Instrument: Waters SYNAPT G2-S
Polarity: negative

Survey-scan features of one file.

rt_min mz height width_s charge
3.70 873.188 1.2e3 5 -
3.70 863.192 1.1e3 5 -
3.70 435.218 9.7e2 6 -
3.70 241.107 5.3e2 7 -
3.70 214.108 2.5e2 9 -
3.70 119.050 2.1e2 6 -
3.71 218.995 4.0e3 24 1
3.71 665.271 2.4e3 5 1
3.71 269.043 2.2e3 7 1
3.71 660.136 1.6e3 3 -
3.71 399.161 1.4e3 6 -
3.71 267.121 8.4e2 5 -
3.71 139.040 4.3e2 23 -
3.71 526.031 3.5e2 24 -
3.71 402.180 2.8e2 8 -
3.71 313.164 2.4e2 10 -
3.73 445.072 3.6e3 7 1
3.73 645.170 2.2e3 3 -
3.73 622.184 2.1e3 4 1
3.73 319.136 1.6e3 4 -
3.73 650.141 1.0e3 4 -
3.73 879.197 9.6e2 7 1
3.73 344.114 8.2e2 9 -
3.73 493.088 7.7e2 5 -
3.73 247.008 6.9e2 8 -
3.73 871.219 6.3e2 5 -
3.73 107.050 5.7e2 22 -
3.73 429.207 5.4e2 5 -
3.73 450.107 4.4e2 7 -
3.73 364.993 4.0e2 19 -
3.73 449.198 3.6e2 18 -
3.73 378.151 3.1e2 4 -
3.73 301.163 2.9e2 8 -
3.73 200.000 2.6e2 10 -
3.73 666.136 2.5e2 5 -
3.73 346.158 2.3e2 7 -
3.75 409.135 4.2e3 4 1
3.75 658.169 4.0e3 4 1
3.75 327.105 1.4e3 4 -
3.75 582.152 1.2e3 4 -
